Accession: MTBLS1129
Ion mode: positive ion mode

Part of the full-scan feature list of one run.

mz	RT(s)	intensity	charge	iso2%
324.061	23	7.4e3	-	-
346.044	23	6.7e3	-	-
247.048	23	6.2e3	-	-
560.085	23	4.5e3	-	-
851.272	23	3.7e3	-	-
518.266	23	3.6e3	1	-
274.093	23	3.5e3	-	-
363.190	24	1.4e4	-	-
664.123	24	1.3e4	1	-
277.103	24	1.2e4	-	-
386.031	24	1.2e4	-	-
517.270	24	1.1e4	-	-
461.275	24	7.8e3	-	-
364.067	24	5.7e3	-	-
408.014	24	5.6e3	-	-
112.050	24	5.5e3	-	-
314.085	24	5.3e3	-	-
374.207	24	4.9e3	1	-
392.037	24	4.5e3	-	-
362.013	24	4.1e3	-	-
564.266	24	4.0e3	-	-
542.072	24	3.5e3	-	-
123.055	24	3.4e3	-	-
360.225	24	3.3e3	-	-
137.048	24	3.3e3	-	-
332.563	24	3.0e3	-	-
371.054	24	2.9e3	-	-
483.998	24	2.7e3	-	-
550.276	24	2.7e3	-	-
564.053	24	2.5e3	-	-
174.150	24	9.1e3	-	-
407.241	24	6.1e3	-	-
172.134	24	5.7e3	-	-
353.095	24	4.5e3	2	-
221.035	24	4.1e3	-	-
405.211	24	3.0e3	-	-
330.062	24	2.6e3	-	-
145.051	24	1.7e4	-	-
134.119	24	1.4e4	-	-
144.103	24	7.5e3	-	-
316.998	25	7.7e3	-	-
179.991	25	3.0e3	-	-
275.939	25	2.8e3	-	-
172.958	25	4.2e3	-	-
161.982	25	4.1e3	-	-
131.931	25	3.3e3	-	-
204.998	25	3.0e3	-	-
223.965	25	2.9e3	-	-
136.932	26	1.3e4	-	-
236.073	26	1.2e4	-	-
193.931	26	5.3e3	-	-
130.527	26	5.2e3	-	-
307.086	26	5.0e3	2	-
218.154	26	4.5e3	1	-
118.087	26	3.0e3	-	-
229.158	26	3.9e3	-	-
249.046	27	3.2e3	-	-
266.892	27	2.5e3	-	-
218.983	27	6.4e3	-	-
156.043	27	2.8e3	-	-
195.970	27	1.7e4	-	-
139.532	27	5.0e3	-	-
560.084	28	4.0e3	1	-
161.014	29	5.4e3	-	-
249.049	29	3.4e3	-	-
232.013	29	2.6e3	-	-
123.040	29	5.2e3	-	-
236.995	30	2.8e3	-	-
255.945	31	4.1e3	-	-
257.979	31	3.5e3	-	-
203.185	31	2.8e3	-	-
214.918	31	1.1e4	-	-
146.029	31	3.7e3	-	-
108.537	31	3.0e3	-	-
145.001	31	2.8e3	-	-
173.001	31	2.6e3	-	-
141.002	31	1.4e4	-	-
77.039	31	8.5e3	-	-
100.113	31	7.3e3	-	-
88.023	31	6.8e3	-	-
151.035	31	6.4e3	-	-
231.909	31	5.1e3	-	-
174.038	32	1.7e4	-	-
190.011	32	5.9e3	-	-
167.014	32	4.7e3	-	-
182.985	32	2.8e3	-	-
324.063	32	2.6e3	-	-
160.134	32	1.7e4	1	-
189.072	32	1.3e4	-	-
169.047	32	3.6e3	-	-
202.037	32	3.1e3	-	-
212.984	32	2.5e3	-	-
445.053	32	9.1e3	-	-
370.050	33	1.7e4	-	-
386.023	33	8.4e3	-	-
259.134	33	6.0e3	-	-
404.026	33	5.5e3	-	-
287.021	33	5.0e3	-	-
186.113	33	4.8e3	-	-
483.993	33	3.3e3	-	-
515.145	33	3.1e3	2	-
112.050	33	3.0e3	-	-
364.064	33	1.5e4	-	-
174.149	33	7.8e3	-	-
596.166	33	2.6e3	2	-
159.018	33	1.8e4	-	-
278.054	33	1.0e4	-	-
110.975	33	8.4e3	-	-
167.508	33	6.2e3	-	-
229.049	33	3.4e3	-	-
249.046	33	3.1e3	-	-
316.990	33	2.9e3	-	-
408.973	33	2.8e3	-	-
346.996	34	1.8e4	-	-
170.012	34	1.7e4	-	-
247.057	34	9.9e3	-	-
226.961	34	9.7e3	-	-
201.006	34	9.7e3	-	-
234.028	34	9.2e3	-	-
309.048	34	7.4e3	-	-
393.001	34	6.7e3	-	-
167.511	34	6.4e3	-	-
154.034	34	4.1e3	-	-
459.008	34	4.0e3	-	-
365.006	34	4.0e3	-	-
377.023	34	3.7e3	1	39
267.507	34	3.4e3	-	-
297.014	34	3.3e3	-	-
260.047	34	3.1e3	-	-
173.009	34	2.9e3	-	-
183.007	34	2.7e3	-	-
172.045	34	2.7e3	-	-
244.971	34	2.7e3	-	-
353.011	34	2.6e3	-	-
145.048	34	1.3e4	-	-
154.990	34	7.4e3	-	-
158.504	34	6.0e3	-	-
144.101	34	4.8e3	-	-
374.203	34	4.5e3	1	-
252.988	34	2.9e3	-	-
339.008	34	2.7e3	2	-
302.968	34	1.1e4	-	-
362.008	34	4.7e3	-	-
320.977	34	3.5e3	-	-
150.057	35	1.7e4	-	-
317.983	35	3.3e3	-	-
324.047	35	4.0e3	-	-
136.060	35	2.5e3	-	-
193.003	36	1.2e4	-	-
258.946	36	5.5e3	-	-
408.999	36	3.4e3	-	-
311.030	36	2.8e3	-	-
126.523	36	2.7e3	-	-
394.983	36	2.5e3	-	-
205.021	36	1.1e4	-	-
272.967	36	8.2e3	-	-
295.064	36	7.2e3	-	-
357.036	36	6.7e3	-	-
117.518	36	5.5e3	-	-
374.025	36	5.2e3	-	-
664.110	36	3.9e3	1	-
126.525	36	2.7e3	-	-
237.989	36	1.3e4	-	-
350.956	36	3.0e3	-	-
152.057	37	2.5e3	-	-
307.582	37	3.1e3	-	-
130.017	38	2.9e3	-	-
229.155	39	6.8e3	-	-
255.003	39	3.1e3	-	-
218.980	39	2.9e3	-	-
216.089	39	2.5e3	-	-
255.945	40	5.4e3	-	-
194.150	40	3.4e3	1	-
313.063	40	3.1e3	1	-
172.999	40	2.9e3	-	-
282.119	40	4.4e3	-	-
405.207	40	3.0e3	-	-
141.958	41	1.8e4	-	-
130.050	41	6.7e3	-	-
255.000	41	3.8e3	-	-
345.033	41	2.9e3	-	-
158.154	41	1.4e4	1	-
326.057	41	7.1e3	-	-
290.135	41	7.8e3	1	-
236.992	41	5.0e3	-	-
273.041	42	3.1e3	-	-
128.951	42	1.4e4	-	-
241.156	42	4.2e3	-	-
182.985	42	2.7e3	-	-
239.969	43	2.5e3	1	-
357.081	44	2.6e3	-	-
255.945	44	7.4e3	1	-
112.979	44	3.2e3	-	-
159.968	45	1.3e4	-	-
325.920	45	2.8e3	-	-
173.001	46	4.1e3	-	-
257.975	47	8.5e3	-	-
206.048	47	4.4e3	-	-
272.933	47	3.1e3	-	-
274.965	48	3.4e3	-	-
231.907	48	2.7e3	-	-
172.997	49	3.6e3	-	-
236.073	50	1.3e4	-	-
181.025	50	6.3e3	-	-
113.034	50	5.8e3	-	-
258.130	50	3.7e3	-	-
261.057	50	1.3e4	-	-
313.051	50	3.0e3	1	24
329.031	51	1.6e4	-	-
171.535	51	3.9e3	-	-
269.160	51	2.8e3	-	-
227.075	51	2.7e3	-	-
198.007	51	2.5e3	-	-
216.017	51	6.4e3	-	-
156.981	51	3.0e3	-	-
283.024	52	4.7e3	-	-
95.049	52	9.7e3	1	-
91.054	52	5.7e3	1	-
266.033	52	1.5e4	-	-
349.983	52	3.6e3	-	-
317.997	52	3.2e3	-	-
195.968	53	4.1e3	-	-
250.080	54	2.5e3	-	-
189.007	55	8.3e3	-	-
304.065	55	4.5e3	-	-
272.960	55	4.1e3	-	-
360.023	55	7.8e3	1	-
419.061	55	4.3e3	1	-
189.520	55	3.1e3	-	-
322.076	55	9.9e3	-	-
360.027	55	8.2e3	1	-
344.058	55	8.1e3	-	-
180.516	55	3.4e3	-	-
378.036	55	2.7e3	-	-
216.053	56	6.6e3	-	-
132.102	56	5.1e3	1	-
86.096	56	4.3e3	-	-
205.064	56	3.0e3	-	-
258.133	56	3.3e3	-	-
195.968	57	4.4e3	-	-
195.962	57	4.9e3	-	-
258.130	57	3.3e3	-	-
236.992	57	2.6e3	-	-
255.000	58	3.3e3	-	-
254.997	58	3.4e3	-	-
231.907	58	2.8e3	-	-
236.073	58	1.5e4	-	-
130.017	58	3.2e3	-	-
185.559	58	3.1e3	-	-
239.969	59	3.2e3	-	-
339.078	60	3.7e3	-	-
132.102	61	1.4e4	1	-
279.092	61	5.9e3	-	-
86.096	61	5.7e3	-	-
300.005	61	4.4e3	-	-
275.094	61	4.1e3	-	-
359.042	61	3.0e3	-	-
77.039	61	1.0e4	-	-
100.113	61	8.2e3	-	-
280.100	61	7.9e3	-	-
194.154	61	7.5e3	-	-
231.910	61	6.9e3	-	-
368.846	61	4.6e3	-	-
317.057	61	3.4e3	-	-
101.951	61	3.1e3	-	-
216.950	61	2.5e3	-	-
385.128	62	6.8e3	1	-
339.082	62	5.4e3	-	-
174.149	62	2.9e3	-	-
689.053	63	3.8e3	1	15
635.137	63	9.7e3	1	21
298.571	63	7.7e3	2	-
130.050	63	7.0e3	-	-
334.041	63	5.8e3	2	-
275.566	63	5.4e3	1	-
319.067	63	4.7e3	2	-
338.039	63	4.2e3	2	-
327.556	63	3.4e3	-	-
673.083	63	3.1e3	1	-
409.086	63	2.9e3	1	-
387.006	63	2.9e3	2	-
328.053	63	2.8e3	2	-
269.569	63	2.5e3	-	-
337.041	63	1.4e4	2	-
318.068	63	1.3e4	2	-
355.073	63	7.9e3	-	-
353.018	63	6.2e3	2	-
538.126	63	5.7e3	1	10
217.707	63	3.7e3	-	-
412.988	63	3.5e3	2	-
364.004	63	3.0e3	2	-
275.569	63	5.0e3	-	-
394.016	63	3.4e3	2	-
379.017	63	2.7e3	2	-
165.047	64	3.1e3	-	-
357.074	65	2.9e3	-	-
108.536	66	3.9e3	-	-
241.156	67	2.6e3	-	-
271.920	68	2.5e3	-	-
236.989	69	2.6e3	-	-
239.966	69	3.5e3	-	-
272.933	70	4.1e3	-	-
231.907	70	3.3e3	-	-
158.962	70	4.9e3	-	-
308.957	70	2.9e3	-	-
175.046	71	2.5e3	-	-
274.965	72	4.0e3	-	-
272.933	74	3.6e3	-	-
231.910	74	3.3e3	-	-
263.928	74	2.7e3	-	-
156.041	74	3.1e3	2	-
352.057	75	6.1e3	1	-
330.027	75	3.5e3	1	49
236.992	75	2.5e3	-	-
216.089	75	2.5e3	-	-
119.035	76	7.1e3	1	-
274.110	76	4.6e3	-	-
282.907	77	2.6e3	-	-
239.969	78	3.3e3	-	-
275.987	78	2.7e3	-	-
357.080	79	3.1e3	-	-
165.047	80	3.5e3	-	-
357.077	80	3.0e3	-	-
263.928	80	2.6e3	-	-
282.907	80	2.5e3	-	-
255.000	80	3.7e3	-	-
308.954	80	3.0e3	-	-
272.933	80	4.1e3	-	-
271.916	80	2.5e3	-	-
239.966	81	3.8e3	-	-
231.907	81	3.6e3	-	-
257.979	81	1.2e4	-	-
274.965	81	4.4e3	-	-
112.006	81	2.5e3	-	-
325.919	82	3.0e3	-	-
220.169	82	2.5e3	-	-
110.009	82	1.5e4	-	-
218.151	83	8.7e3	1	-
236.992	83	2.5e3	-	-
145.001	83	4.3e3	-	-
231.910	83	3.4e3	-	-
186.049	85	4.3e3	-	-
202.118	85	2.6e3	-	-
339.666	85	4.5e3	2	-
258.130	85	3.5e3	-	-
236.986	86	2.6e3	-	-
322.055	88	4.5e3	-	-
231.907	88	2.9e3	-	-
154.022	88	4.5e3	-	-
306.081	88	1.8e4	-	-
159.027	88	1.3e4	-	-
284.099	88	1.2e4	-	-
368.051	88	3.4e3	-	-
574.162	89	1.3e4	1	4
337.062	89	3.4e3	-	-
413.087	89	3.0e3	1	-
222.040	89	2.7e3	-	-
412.077	89	1.2e4	-	-
429.067	89	9.6e3	1	-
483.000	89	7.0e3	1	-
621.120	89	5.7e3	1	9
237.989	89	5.4e3	-	-
229.155	89	5.1e3	1	-
638.110	89	4.9e3	1	-
369.012	89	3.5e3	-	-
135.030	89	3.4e3	-	-
396.099	89	3.3e3	1	19
216.017	89	2.5e3	-	-
559.392	89	1.4e4	-	-
371.051	89	1.3e4	-	-
119.035	89	8.4e3	-	-
269.086	89	7.5e3	-	-
193.004	89	7.2e3	-	-
205.021	89	3.7e3	-	-
258.130	89	3.6e3	-	-
388.042	89	3.6e3	-	-
370.028	90	4.6e3	-	-
293.076	90	4.2e3	-	-
309.044	90	6.1e3	1	-
141.001	91	1.6e4	-	-
198.942	91	1.1e4	-	-
77.040	91	1.1e4	-	-
299.050	91	9.1e3	-	-
285.103	91	8.6e3	-	-
318.879	91	8.6e3	-	-
88.024	91	7.6e3	-	-
231.910	91	7.4e3	-	-
280.099	91	7.0e3	-	-
100.114	91	6.9e3	-	-
350.836	91	6.3e3	-	-
345.883	91	5.8e3	-	-
297.924	91	5.1e3	-	-
491.831	91	4.7e3	-	-
368.846	91	4.4e3	-	-
375.185	91	2.9e3	-	-
216.951	91	2.7e3	-	-
461.808	91	2.7e3	-	-
218.974	94	2.7e3	-	-
215.092	95	6.4e3	-	-
236.986	95	2.6e3	-	-
